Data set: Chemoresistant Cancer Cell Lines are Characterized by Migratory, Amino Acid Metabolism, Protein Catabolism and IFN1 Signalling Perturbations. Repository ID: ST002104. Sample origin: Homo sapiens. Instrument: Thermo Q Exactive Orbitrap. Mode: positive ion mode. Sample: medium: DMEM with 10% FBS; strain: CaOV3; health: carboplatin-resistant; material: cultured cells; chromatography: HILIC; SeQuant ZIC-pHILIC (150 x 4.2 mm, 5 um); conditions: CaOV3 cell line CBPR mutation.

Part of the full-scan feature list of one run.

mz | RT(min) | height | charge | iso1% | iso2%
126.066 | 7.27 | 1.6e7 | - | - | -
127.039 | 7.31 | 4.1e7 | 1 | 6 | -
456.126 | 7.36 | 2.7e8 | 1 | 23 | 10
504.710 | 7.52 | 6.0e6 | 1 | 12 | 54
502.712 | 7.54 | 6.3e6 | - | - | -
232.192 | 7.55 | 6.1e6 | - | - | -
146.027 | 7.61 | 1.2e7 | 1 | 10 | 6
232.109 | 7.61 | 5.9e6 | - | - | -
271.075 | 7.67 | 3.5e7 | 1 | 14 | 5
196.078 | 7.67 | 1.2e7 | 1 | 12 | -
232.115 | 7.69 | 7.4e6 | - | - | -
170.057 | 7.69 | 6.7e6 | - | - | -
347.141 | 7.72 | 3.9e7 | 1 | 15 | 2
274.055 | 7.72 | 1.3e7 | - | - | -
170.081 | 7.74 | 1.3e9 | 1 | 9 | 1
152.071 | 7.74 | 6.1e7 | - | - | -
346.144 | 7.74 | 1.0e7 | - | - | -
361.962 | 7.74 | 8.9e6 | 1 | 20 | -
397.178 | 7.74 | 6.3e6 | - | - | -
134.060 | 7.77 | 1.6e7 | 1 | 15 | -
170.066 | 7.77 | 1.0e7 | - | - | -
363.960 | 7.78 | 7.8e6 | - | - | -
170.069 | 7.78 | 6.5e6 | - | - | -
153.074 | 7.78 | 6.1e6 | - | - | -
170.101 | 7.78 | 5.7e6 | - | - | -
273.029 | 7.80 | 6.0e6 | - | - | -
232.198 | 7.83 | 6.3e6 | - | - | -
232.174 | 7.84 | 1.0e7 | - | - | -
615.403 | 7.84 | 8.1e6 | - | - | -
232.154 | 7.87 | 2.7e9 | 1 | 12 | 1
85.029 | 7.89 | 1.6e7 | - | - | -
232.185 | 7.90 | 6.8e6 | - | - | -
232.109 | 7.92 | 9.6e6 | - | - | -
168.066 | 7.93 | 3.4e7 | 1 | 9 | -
150.055 | 7.93 | 1.2e7 | - | - | -
377.145 | 7.95 | 6.2e6 | - | - | -
481.212 | 7.99 | 8.0e6 | - | - | -
254.102 | 8.10 | 5.7e6 | - | - | -
322.847 | 8.11 | 3.4e7 | - | - | -
335.106 | 8.11 | 1.0e7 | 1 | 20 | -
241.093 | 8.14 | 5.9e6 | - | - | -
326.844 | 8.22 | 2.2e7 | - | - | -
234.919 | 8.30 | 5.7e6 | - | - | -
324.846 | 8.33 | 4.6e7 | 1 | 8 | -
234.077 | 8.37 | 8.1e6 | 1 | 13 | 7
237.911 | 8.39 | 2.0e7 | - | - | -
268.104 | 8.43 | 6.5e6 | 1 | 18 | -
148.043 | 8.48 | 1.2e7 | 1 | 7 | 7
192.888 | 8.48 | 5.9e6 | - | - | -
305.124 | 8.52 | 2.6e7 | 1 | 18 | 2
223.119 | 8.52 | 6.7e6 | - | - | -
242.100 | 8.58 | 2.9e7 | 1 | 11 | -
461.211 | 8.60 | 1.9e7 | 1 | 19 | -
246.114 | 8.60 | 1.1e7 | 1 | 10 | -
441.226 | 8.60 | 6.3e6 | 1 | 26 | -
220.118 | 8.62 | 6.8e8 | 1 | 10 | 9
202.108 | 8.62 | 9.0e6 | 1 | 9 | -
134.027 | 8.66 | 9.0e7 | 1 | 4 | 5
258.108 | 8.68 | 6.7e6 | 1 | 13 | -
594.209 | 8.68 | 5.8e6 | 1 | 28 | 26
572.227 | 8.72 | 6.7e6 | 1 | 37 | -
705.225 | 8.75 | 2.5e7 | 1 | 38 | 17
353.116 | 8.77 | 3.3e8 | 1 | 19 | 4
198.087 | 8.77 | 1.2e8 | 1 | 8 | 1
309.127 | 8.78 | 1.5e7 | 1 | 23 | -
727.208 | 8.80 | 1.0e7 | 1 | 42 | 17
105.954 | 8.84 | 7.1e6 | - | - | -
375.098 | 8.86 | 1.4e7 | - | - | -
290.123 | 8.93 | 1.7e7 | 1 | 12 | -
205.082 | 8.95 | 2.0e7 | - | - | -
147.984 | 8.95 | 7.3e6 | - | - | -
218.139 | 8.96 | 9.9e7 | 1 | 11 | 1
136.062 | 9.01 | 9.3e6 | 1 | 8 | -
255.098 | 9.01 | 8.3e6 | 1 | 15 | -
328.139 | 9.05 | 1.8e7 | - | - | -
103.955 | 9.07 | 1.7e7 | - | - | -
144.982 | 9.08 | 3.2e8 | 1 | 5 | 46
233.915 | 9.08 | 9.6e7 | - | - | -
235.913 | 9.08 | 8.4e7 | - | - | -
146.081 | 9.08 | 2.5e7 | 1 | 8 | -
146.118 | 9.08 | 5.8e6 | 1 | 10 | -
132.066 | 9.10 | 2.5e7 | - | - | -
341.262 | 9.10 | 1.0e7 | - | - | -
241.155 | 9.11 | 9.4e6 | 1 | 14 | -
330.118 | 9.14 | 9.1e6 | 1 | 17 | -
171.076 | 9.19 | 1.1e7 | - | - | -
229.155 | 9.27 | 6.2e6 | 1 | 13 | -
114.080 | 9.28 | 9.9e6 | - | - | -
114.051 | 9.28 | 6.5e6 | - | - | -
307.945 | 9.28 | 6.5e6 | - | - | -
114.075 | 9.30 | 1.1e7 | - | - | -
114.060 | 9.30 | 6.6e6 | - | - | -
289.047 | 9.31 | 6.3e7 | - | - | -
291.045 | 9.31 | 2.9e7 | 1 | 9 | -
305.947 | 9.31 | 7.6e6 | - | - | -
227.125 | 9.33 | 1.5e8 | 1 | 9 | -
217.015 | 9.33 | 1.8e7 | 1 | 7 | 48
136.048 | 9.33 | 6.5e6 | - | - | -
114.066 | 9.34 | 1.5e9 | 1 | 5 | -
115.064 | 9.34 | 1.9e7 | 1 | 5 | -
